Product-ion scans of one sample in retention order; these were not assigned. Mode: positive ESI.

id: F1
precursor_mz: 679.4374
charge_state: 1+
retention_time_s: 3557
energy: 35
x: [235.2561, 315.0990, 333.3912, 351.1839, 352.2523, 452.2841, 546.2205, 563.3256, 564.4310, 592.4919, 643.6268, 661.5618, 662.4288, 663.1486]
i: [7, 6, 16, 100, 56, 5, 6, 6, 6, 12, 11, 6, 43, 8]

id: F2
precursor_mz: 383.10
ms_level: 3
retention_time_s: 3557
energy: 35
x: [267.0855, 347.2670, 365.1227]
i: [100, 15, 32]

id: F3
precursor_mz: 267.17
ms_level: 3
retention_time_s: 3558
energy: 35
x: [164.8979, 179.0390, 191.1116, 192.8926, 198.8393, 201.0455, 211.0418, 218.9341, 221.0090, 223.0354, 228.9144, 237.0917, 246.9210, 249.0815]
i: [11, 8, 11, 10, 11, 42, 100, 32, 20, 47, 21, 19, 37, 58]

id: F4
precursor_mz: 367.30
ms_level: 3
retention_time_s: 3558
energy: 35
x: [211.2949, 223.1526, 237.1337, 240.6536, 242.9773, 251.0990, 261.3258, 269.0278, 279.0883, 297.1779, 314.6291, 331.2823, 348.0325, 349.2390]
i: [4, 3, 18, 3, 3, 64, 7, 20, 12, 39, 5, 46, 6, 100]

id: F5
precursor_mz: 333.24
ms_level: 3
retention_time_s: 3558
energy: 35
x: [138.2331, 195.2236, 221.2038, 235.2807, 263.2407, 276.2529, 304.4859, 315.2709]
i: [15, 14, 8, 30, 27, 29, 17, 100]

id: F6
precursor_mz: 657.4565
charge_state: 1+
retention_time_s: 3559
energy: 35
x: [255.2035, 360.8105, 367.2363, 423.2299, 424.3885, 444.5278, 446.9210, 557.6179, 595.2895, 602.8749, 639.4225, 640.5206, 641.3824, 648.2294]
i: [29, 22, 55, 19, 21, 22, 40, 31, 18, 89, 65, 100, 19, 35]

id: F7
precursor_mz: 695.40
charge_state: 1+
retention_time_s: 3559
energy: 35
x: [237.1541, 251.1304, 331.2535, 349.2572, 367.2881, 579.2596, 677.3502]
i: [1, 5, 6, 4, 100, 1, 7]

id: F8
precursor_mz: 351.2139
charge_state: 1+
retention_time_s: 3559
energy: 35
x: [131.0284, 161.1385, 235.1472, 236.7483, 241.2963, 243.2712, 253.1317, 276.1462, 281.2449, 305.1964, 309.3812, 315.2646, 333.3042, 334.3850]
i: [2, 2, 30, 2, 2, 2, 9, 1, 66, 6, 4, 11, 100, 3]

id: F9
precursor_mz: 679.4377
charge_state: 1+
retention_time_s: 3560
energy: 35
x: [210.8845, 214.9149, 269.1791, 315.2584, 316.2771, 334.2422, 351.2490, 352.2845, 502.7194, 525.8536, 563.6307, 588.2587, 662.1304, 662.9224]
i: [15, 21, 11, 9, 10, 40, 100, 39, 9, 9, 8, 11, 18, 9]

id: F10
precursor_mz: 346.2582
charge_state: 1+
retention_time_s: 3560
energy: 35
x: [172.9366, 173.7854, 195.1032, 196.0622, 212.9255, 213.9874, 256.8569, 276.3013, 293.2479, 294.1736, 311.1710, 312.0123, 329.1877, 330.1481]
i: [12, 13, 16, 10, 59, 100, 13, 63, 24, 85, 26, 76, 28, 12]

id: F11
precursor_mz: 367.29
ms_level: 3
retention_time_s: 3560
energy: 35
x: [211.1446, 223.1867, 225.2532, 237.1323, 251.0753, 254.9126, 261.1861, 268.9902, 279.0994, 297.2004, 313.1556, 314.8620, 331.1968, 349.2851]
i: [4, 8, 4, 28, 86, 4, 11, 10, 16, 38, 3, 2, 76, 100]

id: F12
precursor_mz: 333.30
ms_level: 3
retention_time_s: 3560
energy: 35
x: [147.0291, 207.9382, 235.1521, 241.1792, 259.2790, 263.1862, 276.4504, 277.5130, 279.0982, 289.2784, 300.4965, 303.2093, 305.6172, 315.1635]
i: [6, 12, 90, 8, 25, 49, 22, 5, 17, 18, 11, 26, 12, 100]

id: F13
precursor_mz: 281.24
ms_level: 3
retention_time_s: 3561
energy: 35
x: [190.2229, 236.0754, 278.1410]
i: [42, 100, 31]

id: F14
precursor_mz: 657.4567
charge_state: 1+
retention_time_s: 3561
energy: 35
x: [367.2529, 469.4579, 476.2378, 499.2906, 512.4322, 567.1411, 596.2648, 600.9662, 603.0734, 619.7491, 625.6725, 638.9688, 640.0178, 645.3181]
i: [80, 34, 39, 60, 80, 59, 72, 100, 84, 39, 32, 53, 69, 85]

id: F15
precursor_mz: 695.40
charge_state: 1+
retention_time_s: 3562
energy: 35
x: [237.1712, 251.1486, 269.0945, 331.3013, 349.3091, 367.3147, 579.2260, 677.3751]
i: [2, 4, 1, 4, 3, 100, 2, 8]

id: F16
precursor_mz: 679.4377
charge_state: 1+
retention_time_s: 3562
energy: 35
x: [280.9083, 333.1125, 334.3384, 351.2666, 352.4205, 363.0354, 563.1858, 564.2298, 643.6702, 661.1422, 662.6620]
i: [35, 7, 55, 92, 100, 11, 12, 13, 10, 7, 94]

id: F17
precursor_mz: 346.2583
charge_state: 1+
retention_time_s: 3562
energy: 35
x: [172.9911, 185.0596, 196.1545, 213.1081, 214.0795, 270.2298, 276.3167, 293.9679, 311.0293, 312.1535, 328.2755, 329.0392, 331.9492, 338.9715]
i: [11, 7, 9, 77, 67, 9, 39, 100, 12, 64, 5, 21, 10, 8]

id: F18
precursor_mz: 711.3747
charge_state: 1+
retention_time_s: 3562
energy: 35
x: [267.0874, 268.1260, 347.2316, 348.3560, 365.1498, 366.2043, 383.1172, 384.2334, 577.1916, 594.9536, 595.9324, 693.2806, 694.4020]
i: [30, 5, 5, 1, 11, 3, 100, 27, 1, 3, 1, 2, 2]

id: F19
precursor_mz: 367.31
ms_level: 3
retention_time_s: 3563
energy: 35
x: [195.0160, 211.1384, 223.0737, 237.0394, 240.7763, 251.2019, 254.8037, 261.1707, 268.8072, 279.1400, 297.1335, 314.7816, 331.2565, 349.2780]
i: [1, 4, 11, 27, 1, 77, 4, 10, 11, 18, 38, 3, 56, 100]

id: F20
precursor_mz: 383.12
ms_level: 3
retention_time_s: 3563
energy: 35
x: [267.0729, 308.1439, 347.2062, 365.1819]
i: [100, 1, 12, 36]

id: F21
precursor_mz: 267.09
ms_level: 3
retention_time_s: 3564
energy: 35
x: [190.9070, 193.0318, 194.9812, 200.9804, 204.8469, 209.2009, 211.0741, 219.0212, 221.0402, 223.0546, 228.9290, 237.1087, 247.2311, 248.9845]
i: [9, 10, 6, 26, 13, 7, 100, 7, 26, 38, 10, 18, 28, 59]

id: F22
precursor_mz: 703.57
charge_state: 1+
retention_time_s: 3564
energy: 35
x: [287.2955, 375.2554, 487.9584, 502.4102, 585.9961, 632.2349, 656.3633, 667.2829, 667.9433, 671.4567, 683.2007, 685.3821, 691.4753, 694.6711]
i: [8, 9, 6, 6, 6, 7, 9, 12, 8, 11, 28, 100, 6, 11]

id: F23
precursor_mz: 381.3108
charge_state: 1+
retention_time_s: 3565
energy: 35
x: [346.3961, 363.3086]
i: [1, 100]

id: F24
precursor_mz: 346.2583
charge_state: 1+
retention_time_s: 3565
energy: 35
x: [120.9740, 205.0442, 212.8562, 213.9955, 231.0721, 275.1511, 276.1639, 294.1024, 303.0386, 311.1019, 312.0654, 328.0544, 329.2787, 330.2653]
i: [5, 6, 47, 71, 6, 5, 26, 55, 6, 19, 100, 5, 39, 9]

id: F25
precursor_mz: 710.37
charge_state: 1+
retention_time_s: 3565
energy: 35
x: [265.1885, 266.1996, 346.1601, 364.1929, 381.1262, 382.1357, 383.3151, 478.2886, 558.1675, 576.0347, 594.1213, 656.4472, 674.2470, 692.2715]
i: [7, 6, 8, 13, 41, 56, 28, 40, 26, 65, 100, 8, 39, 74]

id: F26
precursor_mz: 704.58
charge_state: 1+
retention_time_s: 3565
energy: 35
x: [445.8944, 552.2873, 556.3187, 569.9811, 570.7971, 578.5760, 588.3393, 608.0317, 649.7255, 660.8141, 667.8202, 668.4644, 685.4286, 686.5146]
i: [35, 20, 27, 32, 19, 58, 21, 8, 12, 16, 15, 9, 20, 100]

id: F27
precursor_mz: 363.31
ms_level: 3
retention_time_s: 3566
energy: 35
x: [164.2227, 229.3417, 247.2255, 249.3157, 265.2925, 274.6459, 275.3064, 292.2418, 328.4301, 345.5874, 346.3474]
i: [2, 1, 7, 2, 1, 2, 8, 100, 1, 24, 86]

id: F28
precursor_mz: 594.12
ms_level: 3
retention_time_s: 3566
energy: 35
x: [365.2039, 383.0933, 438.3805, 458.3389, 466.2568, 478.1082, 521.5728, 572.7294, 576.2640]
i: [30, 20, 7, 13, 26, 100, 13, 18, 63]

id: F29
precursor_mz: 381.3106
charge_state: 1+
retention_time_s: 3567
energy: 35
x: [292.2738, 346.3772, 363.2855]
i: [1, 1, 100]

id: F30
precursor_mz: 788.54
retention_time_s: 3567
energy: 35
x: [278.8264, 433.2279, 603.5453, 652.5638, 690.4595, 735.5128, 744.6685, 766.1044]
i: [2, 1, 100, 1, 4, 1, 1, 5]

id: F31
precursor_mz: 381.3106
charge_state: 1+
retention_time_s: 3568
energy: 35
x: [292.2950, 363.3466, 364.3088]
i: [1, 100, 95]

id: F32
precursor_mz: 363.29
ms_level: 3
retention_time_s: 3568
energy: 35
x: [229.2248, 247.1588, 249.3393, 257.2882, 265.1513, 274.2175, 275.2276, 292.2480, 345.5769, 346.3457]
i: [4, 4, 3, 2, 1, 1, 9, 100, 23, 94]

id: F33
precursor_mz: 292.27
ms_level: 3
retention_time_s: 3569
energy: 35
x: [151.1243, 158.9908, 160.9488, 162.8486, 164.1080, 165.3492, 178.0462, 178.9689, 229.1853, 247.0987, 257.0004, 264.3028, 274.6295, 275.2841]
i: [13, 11, 7, 7, 21, 11, 16, 7, 51, 100, 50, 12, 26, 23]

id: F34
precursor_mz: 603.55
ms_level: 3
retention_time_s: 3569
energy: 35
x: [173.9382, 245.1690, 265.4338, 267.2622, 321.2465, 337.5925, 478.2452, 529.7421]
i: [100, 46, 98, 36, 65, 57, 25, 77]

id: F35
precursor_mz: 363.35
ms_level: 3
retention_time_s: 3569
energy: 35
x: [162.9673, 229.1699, 247.2884, 248.5415, 249.3279, 257.1958, 265.3303, 274.4135, 275.2785, 292.2132, 293.3201, 345.6059, 346.3355, 347.3970]
i: [1, 2, 3, 1, 3, 1, 2, 2, 7, 100, 2, 20, 91, 9]

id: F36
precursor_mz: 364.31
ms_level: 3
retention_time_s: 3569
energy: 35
x: [229.2401, 247.0356, 248.2579, 249.3508, 250.2476, 258.2269, 274.4837, 275.2666, 276.2083, 292.2588, 293.2408, 345.5947, 346.4471, 347.3501]
i: [2, 2, 3, 2, 2, 2, 2, 8, 9, 65, 86, 12, 62, 100]

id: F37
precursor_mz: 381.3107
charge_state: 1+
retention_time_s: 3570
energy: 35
x: [346.4322, 363.3352]
i: [1, 100]

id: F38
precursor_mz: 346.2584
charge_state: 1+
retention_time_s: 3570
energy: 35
x: [164.1087, 173.0332, 177.9846, 204.2237, 212.9301, 235.2821, 247.2021, 274.2584, 275.1324, 292.3305, 293.1828, 304.3534, 310.9932, 328.2501]
i: [13, 14, 14, 31, 100, 12, 15, 13, 47, 25, 58, 40, 81, 44]

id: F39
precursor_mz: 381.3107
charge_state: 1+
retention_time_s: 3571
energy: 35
x: [346.3118, 347.4138, 363.3419, 364.3297]
i: [1, 1, 65, 100]

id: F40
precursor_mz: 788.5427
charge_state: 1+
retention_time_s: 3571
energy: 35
x: [421.3602, 460.3030, 517.4534, 603.5831, 671.8818, 678.1357, 686.7403, 729.1259, 770.1992, 779.5683]
i: [1, 4, 2, 100, 3, 1, 1, 2, 5, 1]

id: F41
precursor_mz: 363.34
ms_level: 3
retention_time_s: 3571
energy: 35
x: [229.1375, 247.1591, 249.2299, 257.1761, 265.3241, 275.0753, 292.2396, 345.5169, 346.4529]
i: [4, 3, 4, 2, 2, 11, 100, 22, 96]

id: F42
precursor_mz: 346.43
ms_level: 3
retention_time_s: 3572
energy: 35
x: [175.1447, 178.1010, 179.1410, 191.2499, 204.1874, 206.0370, 234.0180, 247.2580, 249.2816, 257.2346, 276.5884, 292.2143, 304.2085, 328.4709]
i: [39, 93, 14, 64, 100, 29, 21, 42, 44, 22, 30, 28, 13, 50]

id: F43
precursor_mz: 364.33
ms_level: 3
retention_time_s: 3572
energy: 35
x: [230.3068, 247.1668, 248.1235, 249.2455, 250.3340, 257.2710, 258.3115, 275.1445, 276.2558, 292.2622, 293.2830, 345.6324, 346.4985, 347.3383]
i: [3, 1, 4, 2, 3, 2, 1, 4, 7, 38, 92, 4, 44, 100]

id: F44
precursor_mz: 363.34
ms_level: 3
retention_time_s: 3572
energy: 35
x: [164.1707, 229.2321, 247.2313, 249.2152, 257.2918, 265.2013, 274.2100, 275.1637, 292.3365, 293.3577, 328.4655, 345.4761, 346.3952, 347.3413]
i: [1, 3, 5, 3, 2, 2, 1, 13, 100, 1, 1, 22, 85, 4]

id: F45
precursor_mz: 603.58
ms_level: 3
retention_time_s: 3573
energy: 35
x: [203.4970, 245.2944, 247.0887, 249.5379, 265.3414, 319.1940, 341.3213, 505.7598, 511.5953, 529.7249]
i: [12, 10, 9, 6, 34, 100, 4, 15, 14, 27]

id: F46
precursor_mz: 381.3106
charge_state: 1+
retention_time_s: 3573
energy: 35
x: [293.2709, 346.3546, 347.3402, 363.3372, 364.3329, 365.0994]
i: [1, 1, 1, 77, 100, 1]

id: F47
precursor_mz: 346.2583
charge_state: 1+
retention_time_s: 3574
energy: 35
x: [157.0092, 172.9753, 183.2294, 187.2280, 195.1001, 213.0332, 219.1512, 253.1923, 293.1428, 296.7071, 302.0828, 304.2155, 311.0529, 328.2620]
i: [5, 7, 10, 7, 6, 100, 5, 5, 46, 7, 13, 15, 34, 39]

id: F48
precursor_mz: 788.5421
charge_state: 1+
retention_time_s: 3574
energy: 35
x: [445.3266, 603.5196, 604.1246, 690.4511, 730.6055, 758.4805, 763.9930]
i: [1, 100, 2, 2, 2, 1, 2]

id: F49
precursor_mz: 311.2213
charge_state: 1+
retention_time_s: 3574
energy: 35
x: [157.9209, 172.9813, 195.0434, 209.0010, 213.1105, 235.0912, 239.0641, 252.0365, 257.3155, 265.3238, 266.3015, 275.2771, 279.9785, 293.2025]
i: [2, 1, 2, 1, 2, 2, 3, 1, 2, 2, 2, 24, 2, 100]

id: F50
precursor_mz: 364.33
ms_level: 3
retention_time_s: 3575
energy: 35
x: [229.2329, 230.2690, 247.3197, 248.1470, 250.2421, 258.2119, 265.4366, 275.2706, 276.2436, 292.2746, 293.2676, 345.6288, 346.5273, 347.3289]
i: [2, 2, 2, 4, 2, 1, 1, 4, 7, 33, 98, 2, 35, 100]

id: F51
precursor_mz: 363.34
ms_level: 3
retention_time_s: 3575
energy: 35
x: [164.1860, 229.2464, 247.2714, 249.3506, 257.0482, 274.4138, 275.1777, 292.2542, 345.5216, 346.3559, 347.3980]
i: [1, 2, 3, 3, 2, 2, 7, 100, 19, 97, 2]

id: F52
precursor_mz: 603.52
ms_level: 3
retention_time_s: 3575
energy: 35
x: [221.1287, 231.3270, 247.4094, 262.3753, 263.1341, 265.2676, 283.2575, 319.3881, 321.4884, 335.5441, 341.3037, 529.4157, 565.3019]
i: [34, 11, 25, 46, 21, 100, 34, 43, 29, 15, 58, 58, 52]

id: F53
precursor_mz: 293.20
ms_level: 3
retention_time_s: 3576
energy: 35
x: [132.9378, 171.0871, 175.3073, 179.2810, 207.3351, 213.1218, 235.2553, 237.3742, 247.1912, 257.2902, 265.1915, 275.2823]
i: [9, 7, 10, 3, 4, 9, 2, 7, 3, 14, 15, 100]

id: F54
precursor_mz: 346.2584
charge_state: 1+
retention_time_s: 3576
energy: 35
x: [175.1270, 179.2218, 212.9555, 246.9519, 252.8989, 257.1205, 274.0475, 275.2328, 293.3270, 311.1451, 315.1096, 316.2493, 328.3275, 329.0782]
i: [9, 12, 100, 18, 16, 24, 28, 33, 81, 99, 19, 14, 72, 47]

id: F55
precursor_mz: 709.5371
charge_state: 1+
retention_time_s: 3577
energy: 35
x: [263.2171, 363.2769, 381.0298, 383.3689, 457.5008, 473.0682, 510.0558, 573.6561, 588.9056, 663.5817, 665.1886, 674.8967, 684.6718, 690.3802]
i: [25, 91, 72, 27, 45, 30, 50, 39, 53, 39, 32, 100, 51, 25]

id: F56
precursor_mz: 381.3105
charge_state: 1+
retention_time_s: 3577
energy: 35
x: [267.1989, 293.2814, 294.2449, 347.2755, 348.3885, 364.3255, 365.3168]
i: [6, 2, 1, 1, 1, 44, 100]

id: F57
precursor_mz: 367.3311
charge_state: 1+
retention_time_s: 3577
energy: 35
x: [349.3353, 350.4064]
i: [100, 5]

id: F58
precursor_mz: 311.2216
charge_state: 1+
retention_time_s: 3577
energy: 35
x: [172.8500, 195.2147, 197.0856, 226.1690, 235.1101, 237.0429, 247.1351, 251.1245, 266.9682, 275.2817, 293.2325, 295.3604]
i: [3, 1, 1, 3, 1, 3, 1, 2, 3, 24, 100, 1]

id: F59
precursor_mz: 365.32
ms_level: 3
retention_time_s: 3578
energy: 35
x: [231.3360, 248.2189, 250.2291, 251.3201, 258.3465, 267.2494, 276.4881, 277.3773, 292.2547, 293.2321, 294.2338, 330.3865, 347.4802, 348.4602]
i: [3, 3, 2, 3, 2, 2, 5, 9, 3, 30, 74, 2, 26, 100]

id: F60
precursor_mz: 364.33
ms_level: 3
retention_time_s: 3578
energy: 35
x: [134.8599, 166.0600, 230.1927, 240.3156, 248.1069, 250.2978, 258.1093, 266.2719, 275.0939, 276.1993, 292.2219, 293.2255, 346.4837, 347.4221]
i: [1, 2, 4, 2, 7, 4, 2, 1, 3, 9, 24, 80, 30, 100]

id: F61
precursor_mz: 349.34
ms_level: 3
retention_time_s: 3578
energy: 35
x: [205.0150, 234.3847, 235.8914, 238.5329, 239.1870, 248.4001, 305.3087, 331.2479, 332.4120]
i: [1, 6, 2, 2, 1, 4, 3, 4, 100]

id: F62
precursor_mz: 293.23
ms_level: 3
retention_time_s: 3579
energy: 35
x: [161.8863, 168.9244, 180.8460, 182.8261, 185.2062, 192.8892, 208.5992, 217.0484, 221.2122, 235.2409, 239.0484, 247.2882, 257.1661, 275.2899]
i: [4, 4, 7, 3, 4, 7, 4, 6, 3, 2, 5, 7, 23, 100]

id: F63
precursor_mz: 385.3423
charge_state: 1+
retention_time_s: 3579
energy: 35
x: [350.3595, 367.3866, 368.3433]
i: [6, 100, 2]

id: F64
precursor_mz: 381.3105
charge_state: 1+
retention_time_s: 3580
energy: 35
x: [267.1769, 347.1654, 363.3363, 365.4165, 366.3228]
i: [5, 2, 7, 100, 1]

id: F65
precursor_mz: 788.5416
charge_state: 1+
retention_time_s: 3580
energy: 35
x: [302.2168, 509.2098, 527.2995, 537.4539, 602.0488, 603.5411, 604.6315, 629.9202, 739.8968, 772.4612]
i: [4, 2, 2, 2, 5, 16, 100, 4, 4, 3]

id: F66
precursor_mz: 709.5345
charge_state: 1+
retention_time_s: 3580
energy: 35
x: [381.4349, 391.0146, 492.3124, 551.6279, 589.2888, 593.2930, 636.1484, 650.1844, 665.1093, 672.9678, 678.8573, 691.3155, 692.3757, 701.2357]
i: [25, 21, 30, 20, 25, 20, 42, 34, 19, 60, 18, 100, 64, 46]

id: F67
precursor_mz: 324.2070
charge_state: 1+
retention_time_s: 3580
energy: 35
x: [212.1153, 268.1047]
i: [3, 100]

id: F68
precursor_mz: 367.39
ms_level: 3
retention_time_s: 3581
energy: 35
x: [332.5080, 349.3846, 350.4633]
i: [2, 1, 100]

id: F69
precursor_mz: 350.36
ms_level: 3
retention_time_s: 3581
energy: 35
x: [135.0848, 161.1193, 163.2529, 170.1322, 177.0520, 226.2048, 243.1989, 245.4428, 280.2604, 290.2380, 305.0973, 308.4025, 322.2906, 332.3814]
i: [13, 30, 30, 15, 21, 14, 24, 16, 39, 31, 25, 26, 91, 100]

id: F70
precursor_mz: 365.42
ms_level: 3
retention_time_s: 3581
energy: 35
x: [239.2210, 248.2195, 249.2374, 250.3194, 259.2509, 274.0557, 276.1187, 277.2534, 292.2547, 293.2484, 294.2639, 330.3998, 347.3444, 348.4195]
i: [3, 3, 4, 2, 2, 3, 4, 12, 3, 33, 74, 2, 27, 100]

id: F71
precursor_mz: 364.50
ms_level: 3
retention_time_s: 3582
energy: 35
x: [163.1764, 248.2406, 250.2334, 266.2570, 275.3226, 276.2851, 292.2352, 293.2089, 294.2836, 329.5627, 345.8015, 346.5945, 347.3597, 348.3370]
i: [1, 2, 2, 2, 4, 9, 25, 100, 11, 2, 3, 29, 100, 22]

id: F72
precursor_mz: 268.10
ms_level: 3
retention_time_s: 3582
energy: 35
x: [183.8212, 212.0801, 252.1588]
i: [1, 100, 6]

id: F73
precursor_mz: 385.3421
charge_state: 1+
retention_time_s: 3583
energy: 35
x: [350.4267, 367.3516, 368.3528]
i: [5, 100, 2]

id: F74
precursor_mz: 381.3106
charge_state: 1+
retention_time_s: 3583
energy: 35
x: [267.1151, 277.1390, 347.1908, 363.3216, 364.3290, 365.3412, 366.3099]
i: [5, 1, 1, 6, 31, 100, 1]

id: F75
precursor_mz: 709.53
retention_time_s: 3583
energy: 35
x: [381.2259, 466.3996, 529.4193, 613.1710, 614.6683, 691.5898]
i: [41, 15, 19, 11, 53, 100]

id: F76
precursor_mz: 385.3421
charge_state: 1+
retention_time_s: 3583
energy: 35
x: [350.3698, 351.4017, 367.4319, 368.3846, 369.2442]
i: [4, 4, 46, 100, 2]

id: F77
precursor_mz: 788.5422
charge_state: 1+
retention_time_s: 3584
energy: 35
x: [319.3668, 506.7307, 531.4955, 603.6647, 604.5065, 610.4653, 669.2098, 695.7136, 779.2986, 781.2241]
i: [5, 4, 4, 25, 100, 10, 3, 2, 20, 8]

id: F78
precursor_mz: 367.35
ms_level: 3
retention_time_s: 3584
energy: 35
x: [332.3818, 350.3602]
i: [2, 100]

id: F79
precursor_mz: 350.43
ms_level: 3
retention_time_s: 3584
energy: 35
x: [107.3178, 139.2013, 160.9164, 174.2359, 189.2459, 208.3638, 219.1049, 233.2553, 262.1973, 278.0511, 290.2970, 308.4498, 322.4262, 332.3545]
i: [12, 15, 17, 10, 11, 12, 11, 17, 8, 9, 45, 31, 9, 100]

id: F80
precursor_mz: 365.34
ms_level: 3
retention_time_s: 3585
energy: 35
x: [230.6802, 231.3279, 248.7315, 249.3645, 257.9000, 259.1715, 267.0836, 276.1550, 277.2892, 292.4273, 293.2504, 294.2868, 347.5221, 348.3472]
i: [2, 2, 4, 2, 2, 2, 5, 8, 9, 4, 29, 72, 33, 100]

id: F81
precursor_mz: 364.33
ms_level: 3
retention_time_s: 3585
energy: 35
x: [197.5064, 208.0523, 239.0516, 248.2713, 250.2378, 258.4244, 266.3616, 275.9237, 292.2689, 293.2700, 294.6930, 346.8169, 347.4652, 348.3038]
i: [2, 2, 5, 3, 6, 2, 2, 8, 20, 82, 3, 30, 100, 2]

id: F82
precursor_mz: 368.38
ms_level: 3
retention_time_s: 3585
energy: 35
x: [234.6364, 251.2328, 333.3390, 350.7488, 351.4299]
i: [1, 1, 3, 4, 100]

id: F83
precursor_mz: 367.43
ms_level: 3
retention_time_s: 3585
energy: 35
x: [149.9655, 332.3688, 350.3236, 351.4422]
i: [1, 4, 100, 17]

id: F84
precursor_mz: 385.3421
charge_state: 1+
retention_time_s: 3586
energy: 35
x: [350.3965, 367.3912, 368.4567]
i: [3, 100, 1]

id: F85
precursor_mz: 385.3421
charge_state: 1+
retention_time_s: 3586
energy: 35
x: [350.3849, 351.3412, 365.2456, 367.4200, 368.3596]
i: [1, 6, 1, 20, 100]

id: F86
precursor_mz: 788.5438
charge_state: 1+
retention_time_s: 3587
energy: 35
x: [254.1649, 603.1790, 604.4709, 665.1468, 691.5355, 693.4051, 699.0222, 746.9073, 770.9940, 772.0568]
i: [3, 9, 100, 4, 6, 4, 7, 6, 10, 9]

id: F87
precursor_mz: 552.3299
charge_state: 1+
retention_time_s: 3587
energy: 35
x: [184.1302, 340.9662, 388.2867, 394.2505, 412.3215, 434.4355, 438.4186, 452.3661, 461.8495, 465.3949, 475.0117, 516.4221, 533.4119, 534.4970]
i: [19, 5, 2, 7, 84, 7, 5, 50, 2, 2, 3, 21, 36, 100]

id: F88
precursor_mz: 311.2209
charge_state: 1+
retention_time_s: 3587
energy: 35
x: [136.9801, 139.1329, 193.8260, 196.9792, 213.1248, 224.8939, 235.1553, 237.1115, 253.2421, 265.0840, 267.2405, 275.2357, 293.1283, 294.0511]
i: [1, 2, 1, 2, 2, 2, 1, 2, 1, 2, 5, 24, 100, 5]

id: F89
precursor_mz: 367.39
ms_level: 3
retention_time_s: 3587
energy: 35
x: [332.3599, 350.3614]
i: [3, 100]

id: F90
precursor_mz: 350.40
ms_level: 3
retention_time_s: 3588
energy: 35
x: [106.8791, 123.9070, 137.0267, 177.1696, 178.1447, 181.1419, 204.9832, 233.5337, 252.3421, 304.3105, 305.5168, 308.5115, 322.3088, 332.4480]
i: [8, 9, 11, 11, 39, 21, 29, 30, 17, 5, 8, 11, 50, 100]

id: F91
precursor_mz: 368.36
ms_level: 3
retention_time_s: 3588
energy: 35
x: [333.4543, 351.3304]
i: [2, 100]

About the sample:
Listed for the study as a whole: food metagenome, blank sample
Acquired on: LTQ-FT (Thermo Fisher Scientific)
Run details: organism: food metagenome; food: Bread
Title: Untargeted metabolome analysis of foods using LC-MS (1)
